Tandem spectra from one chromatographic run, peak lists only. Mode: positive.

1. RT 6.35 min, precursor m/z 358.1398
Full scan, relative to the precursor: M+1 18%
86.0992:21 101.0256:6 104.1098:100 125.0054:7 184.0801:62 340.1288:6 358.1388:7

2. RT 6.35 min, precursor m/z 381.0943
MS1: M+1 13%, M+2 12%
52.0029:16 61.0279:33 70.0693:16 81.0341:33 85.0306:66 91.0441:49 97.0288:33 127.0517:33 145.0556:100 147.0819:33 163.0691:49 235.1605:33 330.1492:33 381.0995:82

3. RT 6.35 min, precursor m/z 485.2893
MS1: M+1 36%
129.1097:20 130.0552:20 147.0751:50 229.1223:20 240.1434:50 246.1544:40 311.2182:20 321.2168:20 339.2223:92 351.1861:20 352.0636:30 370.1827:20 468.2542:30 485.2875:100

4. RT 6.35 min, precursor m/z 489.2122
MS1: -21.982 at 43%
61.9624:6 62.8929:6 70.9698:6 83.0837:6 84.0499:12 102.0012:6 104.0883:6 130.0568:24 147.0785:100 296.8204:12 339.2145:18 342.0677:12 352.0663:12 485.2968:18

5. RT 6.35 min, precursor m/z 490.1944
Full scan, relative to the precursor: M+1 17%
84.0473:8 102.0580:6 130.0536:20 147.0802:8 148.0636:100

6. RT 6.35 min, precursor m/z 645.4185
69.9094:5 102.0608:5 103.9436:5 116.9682:5 130.0520:11 131.0589:5 148.0653:16 167.9543:5 173.8090:5 179.1070:5 187.9384:5 217.9511:5 226.1812:5 645.4118:100

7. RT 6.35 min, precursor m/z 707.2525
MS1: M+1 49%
298.2143:4 348.0879:4 365.1194:100 400.0542:4 623.8866:4 645.4083:6

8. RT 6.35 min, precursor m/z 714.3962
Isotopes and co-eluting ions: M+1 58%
143.1223:3 261.1537:6 270.0793:6 339.1783:6 365.1194:10 452.2839:6 454.2496:6 539.3389:6 567.3242:16 568.3255:6 614.2845:6 655.2065:6 697.3699:6 714.3961:100

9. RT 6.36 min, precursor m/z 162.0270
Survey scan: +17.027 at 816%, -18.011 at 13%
42.0699:4 43.0196:39 57.0365:12 58.0674:16 59.0731:12 60.0841:40 67.0947:4 78.9951:4 85.0306:80 89.9771:4 102.0978:37 103.0443:100 115.0262:4

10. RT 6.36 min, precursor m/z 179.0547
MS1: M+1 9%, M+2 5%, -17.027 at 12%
43.0021:16 52.0090:16 55.0523:16 58.9953:63 70.0646:16 76.0233:100 86.9909:32 95.0593:32 101.8948:16 102.0949:32 110.0736:16 115.0549:16 116.0201:32 120.0879:16

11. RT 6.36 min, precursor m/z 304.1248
60.0449:11 83.0671:6 84.0460:100 88.0426:6 101.0736:6 126.0604:8 128.0405:8 129.0746:6 130.0552:12 134.0522:10 143.0887:10 156.0748:6 171.0777:6 201.0387:6

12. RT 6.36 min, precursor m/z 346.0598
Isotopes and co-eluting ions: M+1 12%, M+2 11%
70.0681:81 74.0608:15 98.9864:100 102.0566:15 118.0880:15 148.0687:22 171.1218:22 181.0325:37 193.0377:22 199.9740:37 216.9998:30 227.0211:52 238.0551:22 245.1302:22

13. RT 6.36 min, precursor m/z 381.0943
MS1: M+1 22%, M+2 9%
70.0693:25 81.1025:25 83.9867:25 116.0580:25 118.9341:25 120.0586:25 126.0257:25 130.0552:50 136.0414:25 259.0662:50 266.1190:50 291.0043:50 294.0618:50 381.0913:100

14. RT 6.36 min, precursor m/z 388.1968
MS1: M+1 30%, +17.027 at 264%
46.0665:100 70.0658:13 71.0918:13 72.0823:13 84.0821:13 89.0610:13 101.0666:13 111.0459:26 113.0228:13 115.0353:49 129.0587:54 130.0552:13 147.0717:13 347.0451:20

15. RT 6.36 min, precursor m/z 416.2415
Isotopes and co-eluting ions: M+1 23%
70.0693:7 71.0870:5 84.0473:7 101.0736:17 114.0546:14 116.0792:7 129.0618:9 175.1288:30 242.1250:9 268.1519:7 269.1285:15 286.1603:20 398.2292:11 416.2456:100

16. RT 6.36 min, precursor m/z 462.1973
56.0516:17 74.0620:17 102.0580:17 120.0678:100 133.0307:6 147.0853:6 149.0502:6 175.1251:11 221.1057:11 269.1424:11 341.0314:28 402.9829:11 416.2341:36 429.1085:17

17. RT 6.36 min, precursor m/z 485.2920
120.0694:19 129.1082:10 147.0802:48 184.0782:19 240.1456:29 246.1544:48 247.0637:19 321.2067:19 339.2197:38 341.0288:19 352.0478:38 393.1273:19 467.3301:19 485.2906:100

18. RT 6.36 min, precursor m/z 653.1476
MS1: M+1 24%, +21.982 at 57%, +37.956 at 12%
278.2046:8 312.0667:8 344.9799:8 346.0509:100 352.0742:12 481.8787:8 524.1017:12 619.1672:8 635.1312:25 653.1469:100

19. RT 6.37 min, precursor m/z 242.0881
45.0374:4 60.0840:16 71.0751:12 86.0992:100 98.9779:12 104.1141:20 106.9960:16 125.0053:25 137.0036:56 164.9985:12 166.0689:59 183.0175:8 184.0800:88 206.1358:8

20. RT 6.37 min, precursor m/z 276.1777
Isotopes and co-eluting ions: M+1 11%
60.0601:17 70.0657:81 72.0822:11 74.0632:42 84.0485:11 100.0785:37 102.0593:14 112.0909:16 115.0895:19 116.0746:30 146.0847:27 158.0968:55 175.1231:100 232.1485:14

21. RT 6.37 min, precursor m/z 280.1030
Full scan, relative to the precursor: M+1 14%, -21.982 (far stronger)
57.0747:9 58.0738:6 70.0693:9 71.0740:6 74.0596:6 86.0978:34 95.0661:6 104.1098:60 149.0313:49 150.0263:37 202.0561:9 221.0240:100 262.1924:9 280.1064:12

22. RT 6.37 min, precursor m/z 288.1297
70.0704:14 84.0472:5 95.0647:5 104.1069:8 110.0735:100 111.0532:5 125.0006:5 130.0551:5 133.0500:5 139.0443:5 156.0800:63 173.0981:5 185.0403:20 221.0220:5

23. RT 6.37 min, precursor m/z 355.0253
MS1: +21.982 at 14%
70.0669:58 141.1051:29 143.0853:80 160.0626:58 187.0762:29 195.9599:21 201.0983:49 205.0054:29 247.1077:100 251.0112:21 265.0264:29 295.0046:93 309.0153:90 355.0203:99

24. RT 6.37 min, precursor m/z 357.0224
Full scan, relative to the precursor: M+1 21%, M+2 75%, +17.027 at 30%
58.0653:20 70.0681:20 132.0679:40 143.0869:60 152.0713:40 160.0626:50 201.0963:40 207.0043:30 229.1519:30 247.1033:68 253.0102:50 267.0183:40 296.9970:100 311.0122:95

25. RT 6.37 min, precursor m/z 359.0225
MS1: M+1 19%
70.0693:22 86.0574:22 99.0912:22 102.0608:22 105.1131:33 143.0869:43 160.0608:54 201.0923:33 247.1055:79 255.0059:33 269.0292:33 298.9936:100 313.0081:54 359.0221:54

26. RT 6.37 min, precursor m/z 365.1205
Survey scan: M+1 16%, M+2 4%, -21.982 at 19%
76.0232:2 84.0472:1 162.0280:1 179.0580:1 185.0518:1 199.0627:1 203.0602:1 236.0728:1 305.0924:3 337.2396:1 347.1208:1 365.1218:100

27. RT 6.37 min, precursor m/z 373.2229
70.0681:7 84.0807:22 116.0776:7 129.1065:100 171.9942:7 198.0923:11 218.0049:7 232.1528:14 240.1411:7 244.1738:7 305.1046:7 365.1191:69

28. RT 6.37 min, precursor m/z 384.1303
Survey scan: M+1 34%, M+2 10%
234.0668:5 252.0789:100 384.1314:5

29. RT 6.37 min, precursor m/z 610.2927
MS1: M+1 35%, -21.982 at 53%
49.9272:2 142.9256:2 179.0505:4 221.0930:6 234.0689:4 252.0833:18 281.0692:4 295.1230:4 308.1093:4 309.1018:4 355.0865:11 363.0945:4 384.1204:6 610.2885:100

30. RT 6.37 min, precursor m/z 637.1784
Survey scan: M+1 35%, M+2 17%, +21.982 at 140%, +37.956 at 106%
308.1167:5 330.0852:100 381.0115:5 610.2850:10

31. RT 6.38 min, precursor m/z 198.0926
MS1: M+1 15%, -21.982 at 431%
54.9897:32 59.9741:11 98.9793:100 108.0525:11 109.0731:11 131.9581:9 134.1140:9 135.0547:11 136.0757:11 136.9822:9 137.0825:11 138.0352:11 139.9689:9 153.0712:21

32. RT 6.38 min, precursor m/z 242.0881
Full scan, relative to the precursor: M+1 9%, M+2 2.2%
60.0829:15 71.0751:20 80.9746:5 86.0992:100 98.9891:4 104.1112:35 106.9916:24 125.0022:34 137.0052:60 164.9949:7 166.0689:67 183.0099:7 184.0800:89 242.0898:5

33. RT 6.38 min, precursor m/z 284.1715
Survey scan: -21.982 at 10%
70.0669:100 86.0952:24 89.0649:10 98.0573:10 100.0209:10 104.1112:15 110.0735:19 125.0053:19 137.0085:10 166.0689:19 184.0781:27 187.1107:36 208.0145:10 245.8236:10

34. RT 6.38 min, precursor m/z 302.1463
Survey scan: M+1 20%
86.0626:100 132.0679:22 143.0869:64 171.0831:11 245.1234:12

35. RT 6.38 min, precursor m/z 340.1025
71.0751:50 83.0632:50 85.0396:50 86.0666:50 113.0347:50 130.0503:50 131.0539:75 132.0743:50 143.0853:100 155.0826:75 167.0774:50 181.0683:75 207.0144:75 245.1256:75

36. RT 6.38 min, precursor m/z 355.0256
70.0669:39 97.0772:20 132.0646:15 141.1068:20 143.0853:54 160.0626:55 201.0943:58 239.0078:15 247.1011:82 251.0090:25 265.0264:47 295.0022:100 309.0153:76 355.0283:59

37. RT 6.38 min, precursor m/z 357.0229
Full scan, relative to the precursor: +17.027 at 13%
70.0646:10 86.0574:10 98.0823:10 99.0954:15 129.0713:10 143.0886:25 160.0679:57 201.0903:20 247.1033:100 253.0057:20 267.0229:25 296.9946:50 311.0172:31 357.0224:70

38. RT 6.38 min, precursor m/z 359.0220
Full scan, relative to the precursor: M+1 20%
86.0626:30 99.0926:30 102.0579:30 105.1160:30 114.0605:30 123.0598:30 143.0836:75 160.0626:60 201.0983:75 247.1055:97 269.0223:60 298.9985:75 313.0180:60 359.0221:100

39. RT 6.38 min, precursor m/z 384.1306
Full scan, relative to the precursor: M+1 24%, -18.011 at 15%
234.0689:5 252.0833:100

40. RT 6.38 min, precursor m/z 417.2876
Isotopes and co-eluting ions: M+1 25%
60.0819:2 70.0693:2 84.0807:4 86.1004:4 130.0904:5 189.1637:17 245.1190:2 252.0878:9 287.1476:2 304.1725:2 384.1286:2 399.2757:2 400.2282:2 417.2839:100

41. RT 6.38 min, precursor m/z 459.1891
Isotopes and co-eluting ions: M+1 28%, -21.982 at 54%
123.0583:4 143.0365:4 189.1637:4 226.0817:4 243.1099:5 312.1285:4 339.1444:15 358.1359:16 362.2060:4 397.1919:7 415.1622:7 417.2925:18 441.1833:4 459.1900:100

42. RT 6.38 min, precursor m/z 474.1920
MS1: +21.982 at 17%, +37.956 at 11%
327.1300:100 459.1900:6

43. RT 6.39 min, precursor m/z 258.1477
60.0829:7 86.0991:24 104.1112:100 125.0053:34 166.0689:8 184.0818:11

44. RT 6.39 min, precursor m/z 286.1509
60.0862:7 70.0645:8 71.0728:5 84.0820:5 86.0978:32 98.9849:5 104.1097:100 125.0005:28 127.0911:5 166.0707:8 184.0818:13 185.0460:5 189.0979:8

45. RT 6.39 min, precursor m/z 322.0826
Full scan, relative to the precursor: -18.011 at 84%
69.0203:33 70.0692:67 74.0233:33 76.0245:33 84.0523:33 86.0600:33 90.0397:67 130.0583:100 138.1277:67 156.0150:67 159.0861:100 181.0625:100 215.0620:67 305.2003:100

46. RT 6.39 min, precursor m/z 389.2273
57.0715:13 60.0590:27 70.0657:40 72.0846:13 112.0477:40 129.1048:40 130.0920:40 175.1268:53 187.1184:53 215.1486:27 257.1671:27 274.2011:100 371.2322:40 389.2217:66

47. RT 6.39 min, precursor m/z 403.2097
70.0692:80 86.0991:40 148.0720:60 158.0985:60 171.1124:40 175.1286:100 199.1142:40 228.1042:40 238.1307:40 239.0750:40 246.1674:40 255.1225:40 272.0944:40 273.1339:80

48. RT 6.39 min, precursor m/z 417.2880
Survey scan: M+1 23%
60.0829:3 84.0846:3 86.0991:6 88.0399:1 100.1151:1 102.0536:1 130.0888:9 175.1249:2 189.1617:15 201.1281:1 215.1507:2 227.1140:2 245.1189:3 417.2895:100

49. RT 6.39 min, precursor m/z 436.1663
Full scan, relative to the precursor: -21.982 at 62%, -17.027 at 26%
111.9451:7 112.0477:7 120.8667:7 129.0745:14 130.0551:14 142.0398:14 147.0818:14 189.1694:14 308.1018:14 372.8234:14 382.2166:14 417.2809:100 418.1512:14 436.1646:14

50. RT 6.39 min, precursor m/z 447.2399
71.0870:56 85.1005:75 118.0573:19 129.0697:19 134.9485:19 137.8932:19 140.0969:19 149.0295:56 151.1610:19 162.1478:19 203.1562:56 227.0717:38 411.2169:38 447.2346:100

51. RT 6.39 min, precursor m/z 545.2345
129.1048:16 130.0615:16 132.0097:16 211.1293:32 215.1445:32 228.1530:32 286.1576:32 327.1299:100 330.0825:48 348.0744:32 353.3830:32 374.0455:32 381.2363:32 527.3429:32

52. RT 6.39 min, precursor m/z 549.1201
129.1080:24 140.0154:24 197.0473:24 215.0641:24 242.0941:24 243.0463:100 245.0639:24 305.0579:35 327.1400:24 364.9445:24 374.9457:24 384.0844:35 391.9436:24 545.3310:47

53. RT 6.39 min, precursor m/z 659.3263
86.0978:5 223.0217:8 330.0876:8 350.9751:5 352.0606:100 358.7052:5 385.1842:5 456.2222:5

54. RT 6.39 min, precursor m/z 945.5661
57.9796:11 232.0072:6 251.8758:6 252.7151:6 258.1122:6 330.0978:11 348.1557:6 352.0606:17 417.3268:11 684.5248:11 713.3402:11 761.4304:11 887.9003:11 945.5630:100

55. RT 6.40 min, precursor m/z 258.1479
60.0829:9 86.0991:24 104.1112:100 125.0037:41 166.0707:8 184.0799:12

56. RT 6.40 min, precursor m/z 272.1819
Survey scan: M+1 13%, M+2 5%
60.0568:18 70.0657:84 75.0254:7 86.0978:28 98.9877:9 104.1126:100 112.0893:23 116.0700:13 125.0037:25 166.0707:7 175.1249:11 178.9959:7 184.0761:13 272.1825:9

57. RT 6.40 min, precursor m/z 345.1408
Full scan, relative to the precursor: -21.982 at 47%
70.0681:75 138.0616:50 142.0532:50 163.0869:50 178.9921:50 181.9922:75 199.0250:100 219.2308:50 226.0838:50 244.0925:75 255.1539:50 283.0494:75 310.0537:75 328.0939:75

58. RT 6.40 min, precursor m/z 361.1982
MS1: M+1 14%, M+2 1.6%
70.0669:38 100.0532:24 102.0565:8 112.0893:21 115.0894:17 116.0730:22 158.0968:60 169.0669:10 172.1121:16 175.1249:44 198.0942:9 215.1197:50 343.1860:11 361.2009:100

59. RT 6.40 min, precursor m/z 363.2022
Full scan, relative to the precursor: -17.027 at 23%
70.0681:43 100.0532:14 112.0893:19 115.0924:18 116.0730:14 158.1003:43 159.0985:8 169.0706:10 172.1195:8 175.1231:52 215.1197:37 217.1259:10 343.1912:10 361.2009:100

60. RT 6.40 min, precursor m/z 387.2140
70.0645:100 90.0210:67 115.0894:67 116.0715:67 134.0358:67 136.0642:100 173.0204:67 185.0689:100 199.9778:67 216.9954:67 278.0848:67 302.0560:67 328.0430:67 346.0506:67

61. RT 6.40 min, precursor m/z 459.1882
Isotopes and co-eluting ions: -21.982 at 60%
123.0567:7 137.0331:3 143.0348:3 169.0724:3 225.0938:3 226.0711:4 239.0707:3 243.1032:8 339.1391:11 344.1890:4 358.1358:7 397.1862:11 441.1862:5 459.1838:100

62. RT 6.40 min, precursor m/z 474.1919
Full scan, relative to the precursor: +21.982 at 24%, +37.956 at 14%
327.1299:100 345.1414:5 459.1808:8 474.1873:5

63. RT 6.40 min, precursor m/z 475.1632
70.0669:8 96.1269:8 100.0490:8 122.0640:8 139.0310:8 150.1674:8 155.1193:8 157.0453:8 173.1258:8 214.1315:15 259.0795:15 283.2504:15 327.1375:100 328.1321:82

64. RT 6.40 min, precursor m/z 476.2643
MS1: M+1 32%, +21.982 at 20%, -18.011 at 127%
86.8807:4 89.0622:4 107.8568:4 112.0908:12 175.1268:12 213.1003:8 229.1284:8 256.1404:8 328.1423:8 329.1436:8 330.0800:8 432.2317:12 458.2537:12 476.2645:100

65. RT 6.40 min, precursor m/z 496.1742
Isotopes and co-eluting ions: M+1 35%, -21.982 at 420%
74.9828:8 76.9327:8 80.9657:8 81.9131:8 83.8849:8 101.8762:8 108.8633:8 134.0456:8 147.0852:8 156.0817:8 175.1286:8 367.1385:25 476.2706:17 496.1708:100

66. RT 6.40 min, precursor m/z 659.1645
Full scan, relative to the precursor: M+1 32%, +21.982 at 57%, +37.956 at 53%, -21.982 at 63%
185.0976:5 223.0196:5 330.0800:13 352.0659:100 429.1838:5 441.2068:5 496.1927:8 501.5478:5 505.3001:5 641.1588:5 659.1617:8

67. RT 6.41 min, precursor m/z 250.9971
43.0555:6 84.0460:23 85.0332:11 86.0627:11 114.0606:11 122.0812:11 124.0832:17 128.0786:11 130.0552:28 152.0766:11 188.0926:11 196.9745:39 216.0940:11 223.9884:100

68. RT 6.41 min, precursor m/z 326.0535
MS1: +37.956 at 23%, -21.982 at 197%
44.0171:50 55.0544:50 57.0566:50 59.0515:100 85.0293:50 98.0615:50 110.0603:50 113.0736:50 126.0083:50 130.0568:50 131.0202:50 132.8800:50 211.0478:100 212.0903:100

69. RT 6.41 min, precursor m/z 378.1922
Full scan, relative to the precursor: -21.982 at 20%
62.9821:9 72.0835:9 110.0736:19 124.0785:19 130.0889:19 134.1026:37 135.0874:19 177.1020:28 178.0890:19 179.1126:19 195.1208:19 214.1481:19 223.1185:100 378.1914:19

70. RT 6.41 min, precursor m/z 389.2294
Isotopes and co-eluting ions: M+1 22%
70.0670:30 71.0894:30 72.0859:30 101.0638:30 115.0880:30 116.0716:30 158.0916:30 175.1232:75 187.1147:60 197.1402:30 215.1096:30 273.1272:45 274.2013:100 389.2248:75

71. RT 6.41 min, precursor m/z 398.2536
70.0634:20 70.9390:20 84.0447:40 99.0619:20 101.0765:20 104.0912:20 116.0792:20 131.0444:40 175.1288:40 176.0413:40 214.1008:40 241.1659:40 355.2483:40 381.2175:100

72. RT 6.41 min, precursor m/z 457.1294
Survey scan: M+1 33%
60.9006:8 70.0646:8 109.0776:15 110.0824:15 117.0594:15 156.0836:30 213.1334:15 227.1143:15 243.0947:22 315.2176:15 341.1274:15 359.1528:42 414.1237:15 439.1109:100

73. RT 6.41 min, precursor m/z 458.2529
70.0670:13 116.0777:8 129.1113:5 130.0520:5 156.0818:5 169.1420:5 173.0871:5 197.1086:8 343.1863:13 360.1469:8 361.2039:8 440.1363:8 440.2513:8 458.2542:100

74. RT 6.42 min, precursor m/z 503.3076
42.9099:33 70.0658:67 94.9032:33 165.1105:33 172.1123:33 183.1527:33 185.1016:33 196.0544:33 251.3098:67 258.1125:67 370.0394:67 400.0823:67 458.2692:100 486.2973:67

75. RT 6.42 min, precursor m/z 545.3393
175.1251:25 185.0596:25 199.1203:25 268.1381:50 327.1353:50 330.0854:50 332.1517:50 340.1677:50 347.2388:50 381.2257:75 501.3279:50 503.2745:50 527.1143:50 527.3369:100

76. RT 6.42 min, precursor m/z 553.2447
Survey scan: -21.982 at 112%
126.0935:25 134.8833:25 148.0533:25 157.1019:25 194.7853:25 194.9579:25 199.1184:25 214.0864:25 221.0994:25 224.0094:25 247.0350:25 250.1215:25 416.0707:50 545.3479:100

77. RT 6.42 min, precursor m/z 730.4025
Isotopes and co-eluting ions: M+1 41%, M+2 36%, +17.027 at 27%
55.9569:8 99.1318:8 136.8836:8 143.0215:8 188.0907:8 200.1112:8 231.8447:8 274.7368:16 278.8167:8 280.1042:8 323.6621:8 371.8258:16 553.2464:16 730.4002:100

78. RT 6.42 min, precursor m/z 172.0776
45.0450:20 56.0505:80 57.9358:20 60.0765:20 66.9888:20 67.9122:20 70.0693:20 71.0657:20 72.0417:20 81.0607:20 82.0328:100 83.0620:40 84.0460:20 100.0449:80

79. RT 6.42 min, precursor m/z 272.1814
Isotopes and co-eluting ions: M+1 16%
60.0536:11 70.0670:100 75.0279:11 98.0629:11 112.0909:33 116.0746:21 157.1177:9 158.1004:14 175.1270:17 178.9942:9 181.9943:9 196.0997:9 213.1293:11 255.1564:9

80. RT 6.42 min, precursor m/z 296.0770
46.0665:47 57.0726:35 69.0753:12 70.0681:12 76.0257:24 76.9451:12 82.8738:12 86.0992:24 95.0484:12 104.1098:100 149.0296:47 164.8091:24 176.9786:24 235.1691:24

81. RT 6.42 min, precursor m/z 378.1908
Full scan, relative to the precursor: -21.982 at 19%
52.0455:9 84.0834:26 86.0992:9 94.0303:9 95.9410:9 104.1399:9 110.0765:18 122.0688:9 130.0889:9 134.1026:44 135.0874:26 177.1058:35 178.0928:18 223.1185:100

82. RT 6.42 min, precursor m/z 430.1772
70.0634:35 71.0704:12 84.0486:12 110.1281:12 116.0746:12 117.0776:23 124.0112:12 129.0618:12 134.0978:12 136.0397:12 151.9675:12 231.1049:23 270.1139:23 430.1805:100

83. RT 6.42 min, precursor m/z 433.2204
74.0608:11 88.0453:6 112.0924:11 113.0766:6 116.0731:11 126.0525:6 158.1022:11 175.1270:47 255.1115:11 273.1226:35 397.1950:11 415.1968:11 430.1805:11 433.2202:100

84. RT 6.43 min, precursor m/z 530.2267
44.0498:6 131.0589:6 175.1251:6 176.1681:6 187.0801:6 338.0791:12 348.1744:12 375.0522:12 410.1806:12 429.1725:12 433.2319:19 468.2359:19 512.2173:12 530.2228:100

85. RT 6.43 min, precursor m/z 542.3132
135.0417:13 136.0643:40 141.8893:13 156.0538:13 191.0473:13 198.0885:13 235.9197:13 244.1740:13 277.0876:13 284.9254:13 295.3115:13 301.1605:13 530.3167:27 542.3065:100

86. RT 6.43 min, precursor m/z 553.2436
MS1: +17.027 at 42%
85.9780:15 130.0520:15 132.1083:15 133.0923:15 211.0294:15 213.9816:15 232.0181:15 236.2069:15 239.0992:15 266.9886:15 307.0177:15 312.1635:15 315.9266:15 553.2464:100

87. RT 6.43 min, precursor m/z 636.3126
143.0938:8 212.2132:16 225.7925:8 238.2286:8 247.1012:8 248.8274:8 270.7541:8 308.0996:16 329.9067:8 330.0956:16 331.0870:8 547.3024:16 619.5589:16 636.3112:100

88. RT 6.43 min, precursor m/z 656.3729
204.1492:100 249.8327:100 254.0733:50 256.0732:50 308.1046:100 316.8966:50 335.0291:50 337.9525:50 338.8703:50 346.0404:50 378.9406:100 612.3702:100 636.3112:100 648.2999:100

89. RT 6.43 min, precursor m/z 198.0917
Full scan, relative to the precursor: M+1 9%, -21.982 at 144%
54.9877:20 56.0074:20 71.9547:20 73.9436:20 81.0468:20 95.0621:20 98.9794:100 109.0805:20 122.0579:20 122.9991:20 131.9824:20 134.0099:20 135.0776:20 142.0969:20

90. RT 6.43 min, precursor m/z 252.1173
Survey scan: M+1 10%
69.0344:15 70.0681:15 84.0486:67 85.0319:41 86.0614:42 87.0485:20 98.0601:36 101.0638:15 104.0711:20 114.0561:36 124.0800:26 130.0552:25 188.1003:30 206.1097:100

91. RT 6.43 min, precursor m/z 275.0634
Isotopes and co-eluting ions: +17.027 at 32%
51.0285:7 71.0586:7 83.0645:14 84.0859:14 85.0306:7 94.9922:14 98.9808:14 100.0589:7 100.9550:7 113.0019:100 130.0520:14 152.0783:14 155.0372:14 206.1036:14

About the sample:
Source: Homo sapiens
Instrument: ABI Sciex 6600 TripleTOF
Preparation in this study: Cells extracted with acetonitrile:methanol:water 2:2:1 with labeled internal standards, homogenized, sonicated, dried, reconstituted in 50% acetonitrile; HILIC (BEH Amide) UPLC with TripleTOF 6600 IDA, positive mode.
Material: breast cancer cells
Genotype: wild type
Strain: MCF-7
Run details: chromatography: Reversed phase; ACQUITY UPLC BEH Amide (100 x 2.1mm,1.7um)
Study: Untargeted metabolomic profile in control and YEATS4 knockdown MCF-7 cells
